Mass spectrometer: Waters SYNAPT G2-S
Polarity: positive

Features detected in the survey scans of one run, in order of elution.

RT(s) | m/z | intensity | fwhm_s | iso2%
315 | 105.027 | 3.0e2 | 6 | -
315 | 384.270 | 2.3e2 | 8 | -
315 | 181.118 | 2.0e2 | 5 | -
315 | 163.033 | 1.9e2 | 8 | -
315 | 246.860 | 1.4e2 | 7 | -
316 | 189.016 | 3.2e2 | 7 | -
316 | 174.143 | 3.1e2 | 4 | -
316 | 161.091 | 2.2e2 | 8 | -
316 | 192.946 | 1.5e2 | 2 | -
317 | 138.980 | 9.4e1 | 7 | -
317 | 191.936 | 3.6e2 | 11 | -
317 | 109.962 | 3.3e2 | 2 | -
317 | 222.123 | 2.1e2 | 8 | -
317 | 144.986 | 1.9e2 | 3 | -
317 | 97.954 | 1.5e2 | 22 | -
317 | 195.118 | 1.5e2 | 5 | -
317 | 138.959 | 1.4e2 | 4 | -
318 | 138.966 | 2.5e2 | 4 | -
318 | 199.090 | 2.0e2 | 6 | -
318 | 317.049 | 1.6e2 | 7 | -
318 | 235.023 | 1.2e2 | 5 | -
318 | 127.949 | 1.1e2 | 14 | -
319 | 183.107 | 3.4e2 | 3 | -
319 | 95.966 | 2.6e2 | 5 | -
319 | 91.047 | 1.4e2 | 14 | -
319 | 247.891 | 1.3e2 | 6 | -
319 | 151.917 | 2.4e2 | 10 | -
319 | 114.961 | 2.2e2 | 6 | -
319 | 201.884 | 1.8e2 | 11 | -
319 | 105.064 | 9.3e1 | 3 | -
320 | 199.176 | 3.0e2 | 5 | -
320 | 99.963 | 2.3e2 | 2 | -
320 | 192.142 | 2.2e2 | 3 | -
320 | 218.924 | 1.9e2 | 9 | -
320 | 111.085 | 1.6e2 | 9 | -
320 | 156.955 | 1.4e2 | 3 | -
320 | 222.955 | 1.1e2 | 11 | -
320 | 126.981 | 1.7e2 | 5 | -
320 | 157.998 | 1.7e2 | 7 | -
321 | 413.272 | 3.3e2 | 11 | -
321 | 209.924 | 2.8e2 | 4 | -
321 | 125.100 | 2.6e2 | 3 | -
321 | 170.091 | 2.4e2 | 5 | -
321 | 173.046 | 2.2e2 | 5 | -
321 | 137.958 | 3.6e2 | 3 | -
321 | 181.103 | 1.7e2 | 5 | -
321 | 184.879 | 1.5e2 | 2 | -
321 | 118.080 | 1.2e2 | 6 | -
322 | 182.957 | 4.7e2 | 2 | -
322 | 284.296 | 4.0e2 | 5 | -
322 | 268.913 | 2.1e2 | 4 | -
322 | 429.247 | 1.7e2 | 7 | -
322 | 134.936 | 1.6e2 | 9 | -
322 | 163.032 | 1.6e2 | 4 | -
322 | 281.096 | 1.2e2 | 7 | -
323 | 181.927 | 4.1e2 | 3 | -
323 | 149.019 | 2.4e2 | 5 | -
323 | 135.075 | 1.8e2 | 6 | -
323 | 136.070 | 1.7e2 | 5 | -
323 | 100.925 | 1.7e2 | 8 | -
323 | 133.079 | 2.1e2 | 5 | -
323 | 178.117 | 1.5e2 | 5 | -
323 | 131.944 | 1.3e2 | 3 | -
323 | 207.980 | 1.3e2 | 5 | -
323 | 174.123 | 9.5e1 | 4 | -
324 | 112.950 | 2.6e2 | 3 | -
324 | 309.186 | 1.8e2 | 6 | -
324 | 170.976 | 1.8e2 | 4 | -
324 | 168.008 | 1.5e2 | 6 | -
324 | 140.961 | 1.9e2 | 12 | -
324 | 115.958 | 1.6e2 | 6 | -
325 | 122.054 | 1.9e2 | 19 | -
325 | 166.953 | 1.3e2 | 7 | -
325 | 177.123 | 2.0e2 | 8 | -
325 | 124.950 | 1.5e2 | 9 | -
325 | 160.959 | 1.4e2 | 8 | -
325 | 293.106 | 9.1e1 | 6 | -
326 | 209.978 | 1.8e2 | 7 | -
326 | 485.367 | 1.5e2 | 4 | -
326 | 140.988 | 1.2e2 | 10 | -
326 | 93.967 | 8.7e1 | 5 | -
328 | 268.910 | 2.6e2 | 12 | -
328 | 218.107 | 1.7e2 | 9 | -
328 | 144.977 | 1.7e2 | 8 | -
328 | 179.104 | 1.3e2 | 11 | -
328 | 156.957 | 1.2e2 | 9 | -
328 | 124.080 | 1.1e2 | 11 | -
328 | 307.861 | 1.1e2 | 6 | -
328 | 114.059 | 9.7e1 | 6 | -
329 | 284.237 | 1.8e2 | 7 | -
329 | 99.963 | 1.1e2 | 7 | -
329 | 277.105 | 3.5e2 | 6 | -
329 | 197.124 | 3.4e2 | 10 | -
329 | 89.053 | 2.0e2 | 5 | -
329 | 103.948 | 1.7e2 | 11 | -
329 | 229.140 | 1.5e2 | 10 | -
330 | 214.138 | 3.7e2 | 9 | -
330 | 130.002 | 2.5e2 | 9 | -
330 | 195.117 | 2.2e2 | 9 | -
330 | 158.081 | 1.8e2 | 5 | -
